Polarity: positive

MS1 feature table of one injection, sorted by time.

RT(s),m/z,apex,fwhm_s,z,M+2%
4,241.880,1.6e1,5,-,-
7,186.958,2.5e1,6,-,-
8,145.948,2.6e1,3,-,-
9,143.960,2.3e1,7,-,-
10,128.953,4.4e1,8,-,-
10,182.976,1.7e1,4,-,-
12,145.935,2.8e1,4,-,-
14,118.945,1.4e1,5,-,-
15,112.964,1.3e1,3,-,-
20,117.938,2.6e1,5,-,-
20,118.946,1.4e1,11,-,-
22,145.936,3.1e1,10,-,-
23,128.954,4.4e1,11,-,-
23,139.966,1.3e1,4,-,-
23,142.966,1.3e1,7,-,-
26,128.957,4.3e1,5,-,-
28,135.947,1.6e1,11,-,-
29,145.931,2.3e1,7,-,-
30,186.958,2.9e1,13,-,-
30,102.018,1.6e1,9,-,-
33,130.010,1.3e1,2,-,-
34,112.964,1.3e1,8,-,-
36,158.006,2.1e1,16,-,-
37,128.956,3.6e1,10,-,-
38,128.953,3.9e1,4,-,-
38,142.967,1.7e1,10,-,-
38,107.959,1.3e1,4,-,-
42,146.172,3.0e1,5,-,-
42,383.909,7.0e1,4,-,-
42,410.899,7.0e1,4,-,-
42,614.823,5.1e1,3,-,-
42,412.900,4.8e1,3,-,-
42,498.879,4.1e1,3,-,-
42,133.002,2.8e1,4,-,-
42,711.738,2.4e1,3,-,-
42,667.723,2.1e1,3,-,-
43,475.755,7.2e1,3,-,-
43,586.772,6.9e1,2,-,-
43,527.835,6.7e1,2,-,-
43,327.882,6.1e1,3,-,-
43,129.036,6.0e1,4,-,-
43,558.798,6.0e1,4,-,-
43,270.937,5.6e1,3,-,-
43,512.779,5.3e1,3,-,-
43,100.031,5.1e1,4,-,-
43,442.850,4.8e1,4,-,-
43,233.920,4.8e1,4,-,-
43,123.047,4.1e1,4,-,-
43,513.776,3.9e1,4,-,-
43,598.760,3.5e1,2,-,-
43,714.734,2.9e1,2,-,-
43,496.870,2.9e1,4,-,-
43,584.841,2.6e1,4,-,-
43,668.718,2.4e1,3,-,-
43,110.322,2.2e1,4,-,-
43,754.798,1.6e1,3,-,-
43,300.891,6.4e1,5,-,-
43,117.951,6.3e1,6,-,-
43,483.821,5.5e1,4,-,-
43,733.689,5.2e1,4,-,-
43,755.778,4.3e1,4,-,-
43,367.856,4.3e1,3,-,-
43,514.776,3.5e1,3,-,-
43,473.796,3.0e1,4,-,-
43,329.885,3.0e1,3,-,-
43,744.690,2.2e1,2,-,-
43,570.785,1.8e1,3,-,-
44,555.818,7.2e1,5,-,-
44,301.889,6.3e1,2,-,-
44,588.774,3.8e1,3,-,-
44,130.023,2.9e1,3,-,-
44,153.035,2.8e1,5,-,-
44,185.962,2.5e1,4,-,-
44,814.708,3.4e1,4,-,-
44,105.008,3.1e1,4,-,-
44,400.812,2.8e1,4,-,-
47,610.674,5.9e1,2,-,-
47,207.887,7.5e1,3,-,-
48,1006.385,7.0e1,2,-,-
48,1015.378,4.3e1,3,-,-
50,166.913,7.3e1,2,-,-
50,446.729,6.8e1,3,-,-
50,343.077,2.6e1,3,-,-
51,388.883,3.1e1,4,-,-
51,502.774,2.8e1,3,-,-
52,222.987,6.7e1,3,-,-
52,177.061,3.7e1,4,-,-
52,252.970,7.7e1,3,-,-
52,203.048,2.1e1,4,-,-
53,176.887,2.6e1,3,-,-
53,314.973,1.7e1,3,-,-
55,120.070,6.3e1,5,-,-
55,106.053,3.0e1,9,-,-
56,652.180,7.6e1,4,-,-
56,1209.243,7.4e1,3,-,-
56,109.031,6.7e1,2,-,-
56,306.121,6.1e1,2,-,-
56,818.217,2.1e1,4,-,-
56,1039.245,1.9e1,3,-,-
56,679.156,7.4e1,2,-,-
